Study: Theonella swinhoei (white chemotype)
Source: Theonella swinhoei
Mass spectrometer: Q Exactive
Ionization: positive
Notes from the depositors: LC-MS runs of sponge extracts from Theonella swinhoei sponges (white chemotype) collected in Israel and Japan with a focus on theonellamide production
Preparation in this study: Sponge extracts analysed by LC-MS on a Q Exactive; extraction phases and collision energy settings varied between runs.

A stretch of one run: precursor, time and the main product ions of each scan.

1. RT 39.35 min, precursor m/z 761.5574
157.122 (146) / 175.133 (386) / 177.113 (75) / 184.074 (76) / 225.043 (76) / 227.201 (999) / 228.204 (210) / 233.175 (150) / 285.010 (375) / 286.010 (80) / 299.062 (380) / 300.062 (113) / 301.059 (81) / 307.263 (226) / 329.177 (116) / 355.070 (485) / 356.070 (143) / 357.069 (94) / 359.028 (287) / 360.029 (95) / 455.399 (94) / 481.816 (87)

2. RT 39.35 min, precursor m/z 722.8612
150.027 (222) / 157.122 (271) / 167.034 (730) / 171.138 (708) / 175.133 (687) / 177.112 (95) / 227.200 (999) / 228.204 (131) / 233.175 (305) / 255.231 (225) / 282.279 (95) / 285.009 (324) / 286.010 (97) / 299.062 (293) / 307.263 (219) / 354.209 (191) / 355.069 (460) / 356.070 (157) / 357.069 (109) / 359.028 (264) / 704.604 (274) / 705.608 (127)

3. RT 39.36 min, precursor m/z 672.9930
227.201 (999) / 228.204 (192) / 233.175 (647) / 234.178 (80) / 251.185 (82) / 283.263 (98) / 285.010 (136) / 291.217 (201) / 299.061 (158) / 307.263 (90) / 309.226 (74) / 349.259 (60) / 355.069 (234) / 356.070 (87) / 367.268 (71) / 393.298 (76) / 425.310 (66) / 430.219 (137) / 445.210 (81) / 462.186 (99) / 563.376 (61) / 621.418 (74)

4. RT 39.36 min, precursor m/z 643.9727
177.113 (84) / 227.201 (128) / 233.175 (866) / 234.178 (102) / 251.185 (124) / 255.232 (132) / 261.221 (999) / 262.224 (217) / 264.065 (100) / 265.252 (100) / 282.279 (169) / 285.009 (275) / 291.217 (214) / 299.061 (213) / 307.263 (379) / 308.266 (63) / 313.274 (137) / 355.071 (351) / 356.070 (110) / 359.029 (176) / 367.269 (94) / 505.334 (121)

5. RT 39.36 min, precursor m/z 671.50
149.023 (509) / 157.122 (376) / 159.138 (95) / 167.034 (50) / 173.118 (52) / 175.133 (999) / 176.136 (97) / 227.201 (777) / 228.204 (106) / 233.175 (449) / 234.178 (73) / 251.185 (52) / 283.263 (173) / 285.009 (125) / 291.217 (102) / 299.061 (122) / 355.069 (168) / 359.027 (87) / 367.269 (52) / 445.212 (52) / 505.335 (58) / 621.418 (75)

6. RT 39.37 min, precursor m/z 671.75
149.023 (558) / 157.122 (356) / 159.138 (83) / 167.034 (63) / 173.118 (44) / 175.133 (999) / 176.136 (97) / 227.201 (884) / 228.204 (122) / 233.175 (441) / 234.178 (71) / 283.263 (163) / 284.266 (45) / 285.010 (145) / 291.216 (97) / 299.062 (130) / 307.264 (53) / 355.070 (132) / 359.028 (71) / 447.292 (54) / 563.378 (55) / 621.419 (61)

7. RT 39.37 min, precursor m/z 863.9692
227.201 (114) / 233.175 (412) / 282.278 (48) / 285.009 (258) / 286.009 (60) / 291.216 (95) / 299.062 (179) / 299.258 (56) / 300.062 (50) / 304.261 (999) / 307.263 (253) / 308.266 (57) / 323.257 (53) / 337.924 (58) / 355.069 (391) / 356.070 (136) / 357.069 (80) / 359.029 (186) / 360.029 (62) / 363.940 (155) / 367.268 (49) / 390.965 (86)

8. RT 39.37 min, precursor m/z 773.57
167.034 (294) / 175.133 (999) / 176.137 (122) / 177.112 (126) / 227.200 (215) / 233.175 (447) / 285.009 (487) / 286.010 (96) / 291.217 (100) / 299.061 (281) / 301.141 (469) / 307.263 (286) / 313.274 (179) / 355.070 (598) / 356.070 (174) / 357.067 (149) / 359.028 (337) / 360.028 (126) / 361.025 (110) / 399.251 (187) / 580.444 (100) / 756.547 (125)

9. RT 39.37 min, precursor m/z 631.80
133.086 (271) / 157.122 (375) / 175.133 (935) / 223.064 (483) / 224.064 (228) / 225.042 (338) / 227.201 (307) / 233.175 (372) / 282.279 (317) / 285.009 (999) / 286.010 (557) / 287.007 (659) / 299.061 (712) / 300.062 (416) / 301.059 (435) / 355.070 (899) / 356.070 (752) / 357.068 (942) / 358.068 (304) / 359.028 (391) / 360.028 (318) / 361.026 (422)

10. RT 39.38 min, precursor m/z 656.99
149.023 (999) / 157.122 (163) / 159.138 (35) / 167.034 (162) / 171.138 (96) / 172.141 (64) / 175.133 (362) / 176.136 (36) / 195.084 (33) / 227.201 (299) / 228.204 (102) / 229.206 (41) / 233.175 (132) / 285.009 (31) / 355.069 (33)

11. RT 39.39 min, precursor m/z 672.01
149.023 (443) / 157.122 (400) / 159.138 (87) / 175.133 (999) / 176.137 (108) / 195.084 (51) / 227.201 (773) / 228.203 (107) / 233.175 (431) / 234.178 (53) / 283.263 (138) / 285.009 (160) / 291.217 (121) / 299.063 (93) / 307.263 (56) / 355.068 (148) / 356.069 (74) / 359.028 (59) / 430.219 (131) / 462.191 (88) / 505.335 (49) / 621.420 (47)

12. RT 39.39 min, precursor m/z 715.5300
149.023 (42) / 157.122 (135) / 175.133 (292) / 227.201 (999) / 228.204 (125) / 233.175 (138) / 264.065 (37) / 283.262 (51) / 285.009 (141) / 286.010 (44) / 299.062 (163) / 300.062 (41) / 307.263 (105) / 310.158 (51) / 311.165 (38) / 313.274 (123) / 329.178 (108) / 347.188 (42) / 355.070 (139) / 356.070 (57) / 359.028 (105) / 360.029 (34)

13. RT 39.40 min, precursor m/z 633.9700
133.086 (36) / 171.138 (782) / 175.133 (70) / 199.169 (174) / 227.201 (999) / 228.204 (48) / 304.261 (41) / 353.266 (123)

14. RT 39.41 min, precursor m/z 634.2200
171.138 (758) / 172.141 (60) / 175.133 (58) / 199.169 (186) / 227.200 (999) / 228.204 (110) / 304.261 (34) / 353.265 (90)

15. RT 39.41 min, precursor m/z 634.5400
133.086 (31) / 171.138 (762) / 172.141 (63) / 175.133 (64) / 199.169 (182) / 227.200 (999) / 228.204 (125) / 304.261 (31) / 353.266 (107)

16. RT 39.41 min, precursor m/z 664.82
149.023 (38) / 157.122 (355) / 159.138 (89) / 173.118 (65) / 175.133 (999) / 176.137 (93) / 227.201 (81) / 233.175 (434) / 234.178 (52) / 251.185 (60) / 285.009 (91) / 291.216 (93) / 299.061 (61) / 349.257 (41) / 353.212 (55) / 354.209 (204) / 355.069 (84) / 356.070 (36) / 359.027 (118) / 367.268 (51) / 501.018 (97) / 592.439 (35)

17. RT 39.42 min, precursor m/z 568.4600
123.117 (139) / 227.201 (98) / 311.294 (275) / 312.298 (65) / 368.352 (999) / 369.355 (282) / 394.368 (46) / 568.457 (54)

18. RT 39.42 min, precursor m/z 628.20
149.045 (72) / 167.055 (83) / 175.133 (108) / 223.064 (401) / 224.064 (73) / 225.043 (273) / 227.200 (452) / 228.204 (83) / 268.978 (88) / 282.279 (117) / 285.009 (859) / 286.010 (201) / 287.007 (95) / 299.061 (561) / 300.062 (127) / 301.059 (55) / 355.070 (999) / 356.070 (342) / 357.068 (166) / 359.028 (439) / 360.028 (122) / 361.026 (65)

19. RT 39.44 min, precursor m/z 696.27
157.122 (39) / 171.138 (775) / 172.141 (76) / 175.133 (113) / 199.169 (31) / 227.200 (999) / 228.204 (153) / 233.174 (52)

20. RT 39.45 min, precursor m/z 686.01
157.122 (336) / 159.138 (92) / 175.133 (999) / 176.137 (96) / 195.084 (597) / 196.088 (117) / 233.175 (499) / 240.105 (90) / 285.009 (107) / 291.217 (97) / 296.169 (103) / 299.061 (128) / 355.069 (138) / 358.196 (148) / 359.029 (162) / 389.160 (320) / 390.164 (89) / 416.147 (250) / 457.264 (898) / 458.268 (398) / 459.263 (104) / 679.457 (103)

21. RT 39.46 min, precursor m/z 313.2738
55.055 (163) / 57.034 (281) / 57.071 (999) / 67.055 (227) / 69.071 (421) / 71.086 (859) / 81.071 (550) / 83.086 (410) / 85.102 (523) / 89.060 (160) / 91.055 (335) / 95.086 (611) / 97.102 (362) / 107.086 (131) / 109.102 (524) / 111.117 (138) / 123.117 (227) / 131.086 (123) / 133.102 (248) / 159.117 (610) / 173.133 (296) / 313.274 (149)

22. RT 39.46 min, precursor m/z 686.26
149.023 (97) / 157.122 (327) / 175.133 (935) / 176.136 (102) / 195.084 (585) / 196.087 (107) / 208.133 (95) / 233.175 (389) / 285.009 (130) / 296.169 (106) / 299.061 (127) / 355.070 (162) / 358.194 (135) / 359.028 (164) / 389.160 (315) / 390.164 (136) / 416.146 (292) / 417.150 (134) / 457.264 (999) / 458.267 (362) / 459.267 (159) / 679.461 (97)

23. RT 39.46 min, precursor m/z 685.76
157.122 (325) / 159.138 (105) / 175.133 (999) / 176.136 (110) / 195.084 (553) / 196.087 (107) / 208.133 (92) / 233.175 (533) / 285.010 (90) / 291.217 (118) / 299.062 (99) / 355.070 (120) / 358.197 (146) / 359.029 (142) / 389.160 (361) / 416.147 (273) / 417.150 (92) / 457.264 (964) / 458.268 (343) / 459.267 (101) / 621.420 (105) / 679.461 (109)

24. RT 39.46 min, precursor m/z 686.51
157.122 (332) / 159.138 (82) / 175.133 (999) / 195.084 (458) / 233.175 (477) / 285.009 (88) / 291.217 (136) / 299.061 (123) / 355.070 (120) / 358.196 (118) / 359.029 (132) / 389.160 (248) / 390.164 (95) / 416.147 (205) / 417.148 (98) / 457.264 (668) / 458.268 (286) / 459.268 (116) / 505.335 (83) / 563.376 (93) / 621.417 (92) / 679.457 (99)

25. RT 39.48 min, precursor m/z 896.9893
227.200 (224) / 233.175 (999) / 251.185 (131) / 285.010 (491) / 286.011 (136) / 291.214 (139) / 299.061 (488) / 307.263 (541) / 308.267 (143) / 354.206 (170) / 355.070 (880) / 356.070 (384) / 357.068 (242) / 359.028 (363) / 360.031 (151) / 363.942 (141) / 563.377 (166) / 621.416 (234) / 679.460 (207) / 737.504 (215) / 795.544 (189) / 853.588 (231)

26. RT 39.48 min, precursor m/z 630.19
167.055 (112) / 175.133 (197) / 223.064 (457) / 224.064 (117) / 225.042 (320) / 227.200 (474) / 228.204 (86) / 268.977 (120) / 282.279 (86) / 285.009 (950) / 286.010 (316) / 287.007 (214) / 299.061 (638) / 300.062 (210) / 301.059 (138) / 355.070 (999) / 356.070 (468) / 357.068 (334) / 358.069 (84) / 359.028 (453) / 360.028 (205) / 361.026 (153)

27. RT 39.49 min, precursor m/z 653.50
171.138 (768) / 172.141 (110) / 199.169 (176) / 200.173 (32) / 227.201 (999) / 228.204 (175)

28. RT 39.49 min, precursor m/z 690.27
149.023 (320) / 157.122 (367) / 159.138 (90) / 173.118 (56) / 175.133 (999) / 176.136 (93) / 233.175 (466) / 234.178 (67) / 251.185 (62) / 285.009 (90) / 291.216 (99) / 299.062 (112) / 307.263 (52) / 309.227 (54) / 355.069 (119) / 359.028 (74) / 362.139 (55) / 462.189 (51) / 505.334 (58) / 563.377 (72) / 621.418 (72) / 679.458 (73)

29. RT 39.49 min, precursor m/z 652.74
171.138 (803) / 172.141 (99) / 199.169 (208) / 227.200 (999) / 228.204 (163)

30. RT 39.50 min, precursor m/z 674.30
149.023 (999) / 150.027 (79) / 157.122 (117) / 167.034 (218) / 175.133 (306) / 195.084 (204) / 200.950 (56) / 227.200 (266) / 228.204 (55) / 233.175 (133) / 357.187 (59) / 358.196 (237) / 359.199 (55) / 381.028 (118) / 389.160 (147) / 390.166 (140) / 406.126 (70) / 430.217 (443) / 431.220 (144) / 437.091 (62) / 462.189 (352) / 463.192 (108)
